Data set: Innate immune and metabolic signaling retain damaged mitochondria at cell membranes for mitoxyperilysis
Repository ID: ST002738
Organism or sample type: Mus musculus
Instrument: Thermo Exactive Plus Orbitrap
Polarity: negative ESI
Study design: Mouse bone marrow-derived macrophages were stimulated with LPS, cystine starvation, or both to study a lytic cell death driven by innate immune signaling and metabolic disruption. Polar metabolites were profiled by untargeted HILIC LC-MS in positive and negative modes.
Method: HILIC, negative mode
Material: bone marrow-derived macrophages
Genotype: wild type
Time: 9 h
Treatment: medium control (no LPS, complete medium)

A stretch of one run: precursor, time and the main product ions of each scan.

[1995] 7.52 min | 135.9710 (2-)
135.9711 999
109.9420 111
80.9649 68
105.9604 25
79.9570 6

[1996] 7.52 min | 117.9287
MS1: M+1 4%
117.9287 999
100.9259 107

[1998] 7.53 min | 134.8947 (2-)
134.8948 999
91.6340 26
99.9256 7
91.3160 6
136.6980 6
149.4779 6
105.6745 5
103.5527 5
79.9568 5
78.6277 5
95.9123 5

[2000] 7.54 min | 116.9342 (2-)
99.9258 999

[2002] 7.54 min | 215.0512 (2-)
215.0515 999
120.1747 11
132.6339 11
154.9706 10
183.6929 10
146.7361 10
145.4143 9
101.8374 8
52.0256 8
120.5816 8
117.3118 8
121.6239 8
100.4168 8
54.1304 8
73.8897 8
112.7872 8
56.6013 7
50.4062 7
57.4998 7

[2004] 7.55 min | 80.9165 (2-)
80.9166 999
80.9649 6

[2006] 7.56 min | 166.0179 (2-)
166.0181 999
79.9571 102
106.9809 64
80.9650 29
124.0075 29
102.0561 25
80.9165 9
100.0403 6

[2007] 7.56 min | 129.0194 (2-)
85.0293 999
129.0195 142
101.0608 45

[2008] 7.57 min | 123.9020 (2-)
123.9021 999
79.9571 42
95.9842 18
94.9808 16
95.9801 15
80.9564 11

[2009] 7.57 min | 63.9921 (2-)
63.9921 999
63.9620 46

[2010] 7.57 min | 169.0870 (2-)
169.0872 999
125.0972 384
123.0816 104
134.8655 60
136.9912 22
69.0341 22
82.9608 20
97.0659 20
80.9166 17
79.9570 17
132.8681 16
174.9019 14
91.6333 14
172.5442 13
109.0660 13
175.1487 13
99.0452 12
115.5068 12
58.4751 12
74.1056 11
98.4989 11
132.5738 11
64.2931 10

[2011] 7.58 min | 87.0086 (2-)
87.0086 999
92.5409 111
91.6333 93
73.9929 90
70.2954 84
67.4220 79
51.2848 74
56.2910 74
52.5818 70

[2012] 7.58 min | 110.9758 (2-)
110.9758 999
79.9571 83
95.9521 24
95.9343 15
80.9649 7
55.0158 6
125.8645 6
71.1907 5
60.8432 5
61.8153 5

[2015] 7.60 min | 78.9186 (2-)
78.9186 999
63.9619 5

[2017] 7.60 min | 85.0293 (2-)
85.0293 999
89.2629 12
65.0435 12
62.8146 11
60.6964 11
65.5255 11
56.3403 11
56.9446 11
62.9111 11
51.9206 10
58.8998 10
51.7840 10
51.4347 9

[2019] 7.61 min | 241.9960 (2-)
218.9764 999
252.0212 609
237.0214 304
203.9655 296
79.9571 234
208.0076 213
197.9867 164
241.9965 107
140.0035 84
219.9798 71
155.9888 66
185.0155 44
253.0243 34
236.0135 27
463.1117 23
204.9691 22
258.6137 22
451.8706 22
80.9649 21
238.0239 21
195.1261 20
258.5435 20
269.5700 20
129.8483 20
98.5082 20

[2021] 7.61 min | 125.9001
125.8999 999
125.9290 236
126.0197 6
125.9750 5

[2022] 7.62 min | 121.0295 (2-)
121.0296 999
93.0347 12
101.0394 10
124.6410 10
54.9399 9
86.0331 9
96.1076 9
98.9098 9
95.5234 9
69.3620 8
88.2769 8
55.5619 8
92.0265 8
92.9956 8
89.4410 8
51.2418 7

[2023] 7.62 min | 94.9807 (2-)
94.9808 999
79.9571 292
76.9697 13
70.9834 6
77.5736 6
60.0867 6

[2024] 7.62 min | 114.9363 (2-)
114.9361 999
71.0499 116
97.9314 59
71.0135 45
97.0294 14

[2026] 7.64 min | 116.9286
116.9286 999
99.9258 115

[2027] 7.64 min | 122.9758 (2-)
122.9759 999
79.9571 547
94.9808 512
64.9698 22

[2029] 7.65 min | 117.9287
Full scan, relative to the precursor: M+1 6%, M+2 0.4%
117.9288 999
100.9259 109

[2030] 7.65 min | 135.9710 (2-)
135.9711 999
109.9421 108
80.9649 62
105.9605 26
79.9572 9

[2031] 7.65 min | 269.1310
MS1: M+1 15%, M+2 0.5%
62.9636 999
269.1311 448
72.9927 30
236.1796 25

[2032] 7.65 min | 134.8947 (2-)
134.8947 999
99.9259 5

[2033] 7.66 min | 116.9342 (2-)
99.9258 999

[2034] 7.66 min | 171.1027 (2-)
171.1029 999
96.9601 298
111.0817 44
153.0922 22
127.0767 20
134.8653 18
59.0132 17
136.8631 16
127.1128 15
176.4632 13
187.4136 13
55.2147 12
149.0420 12
106.1013 11
118.6670 11
92.5688 11
105.6221 11
115.0413 10
90.4115 10
58.8051 10
88.6204 10
87.5358 9
84.2941 9
62.7122 9

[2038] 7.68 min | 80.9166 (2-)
80.9166 999
80.9649 15

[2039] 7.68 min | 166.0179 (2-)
166.0181 999
79.9571 107
106.9809 67
124.0074 34
80.9650 29
102.0560 25
100.0404 6

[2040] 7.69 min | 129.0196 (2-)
85.0293 999
85.0657 138
91.6332 103
129.0195 101
101.0609 68
145.4018 63
100.0214 57
136.9016 55
119.9730 52
73.7568 51
110.2694 51
85.8057 48
53.4908 47

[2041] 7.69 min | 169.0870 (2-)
169.0872 999
125.0972 284
123.0816 74
69.0340 47
134.8656 39
125.0609 37
99.0451 11
136.9914 11
55.0182 11
132.8681 10
79.9571 8
71.0498 7
82.8957 7
93.3765 7
184.5165 7
141.9306 6
59.6359 6
94.2625 6
53.4241 6
171.8940 6
145.9376 6
61.1316 6
129.2800 6
56.8542 6
77.0530 6
73.2562 6
60.3809 6
53.7501 6
58.1681 6
59.1790 6

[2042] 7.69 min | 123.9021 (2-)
123.9022 999
79.9572 27
94.9808 22
80.9565 14
95.9844 11

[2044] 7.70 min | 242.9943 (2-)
220.9733 999
252.0211 646
79.9570 378
205.9625 362
218.9762 283
208.0075 276
237.0212 247
197.9870 212
219.9800 147
253.0244 135
203.9656 116
185.0153 72
254.0164 62
242.9962 62
142.0004 55
236.0134 54
80.9649 46
155.9887 41
296.7274 36
149.9691 33
140.0035 33
84.2827 30
173.5006 30
136.5792 30
81.9529 30
332.1132 30
174.0283 30
234.4204 29
122.8551 28
70.6393 27
99.0454 26
51.7538 26
75.3033 26
111.3386 26
67.1379 26
70.8453 25

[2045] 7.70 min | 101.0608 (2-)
101.0608 999
57.0340 21
110.4212 12
82.2012 12
91.6330 11
62.4636 11
90.5442 11
60.4112 11
92.2798 10
75.4865 10
104.5680 10
80.5719 10
52.3129 9

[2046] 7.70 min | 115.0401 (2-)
115.0401 999
71.0498 982
97.9314 537
71.0135 446
97.0296 142
69.0343 41

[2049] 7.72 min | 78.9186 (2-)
78.9186 999
63.9620 12

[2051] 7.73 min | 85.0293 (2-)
85.0293 999
91.6330 38
68.9558 15
69.0340 11
93.2329 10
62.0589 10
95.3962 10
82.4020 10
59.8467 9
67.0208 9
71.8696 9
97.3847 9
57.5238 8

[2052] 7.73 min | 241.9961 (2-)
218.9764 999
252.0211 532
203.9655 397
237.0215 292
79.9571 239
197.9868 179
208.0079 152
241.9961 121
140.0036 83
253.0247 81
219.9805 65
155.9890 59
185.0153 56
155.0147 40
80.9649 23
238.0251 21

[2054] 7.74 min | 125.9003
125.8999 999
56.9799 5
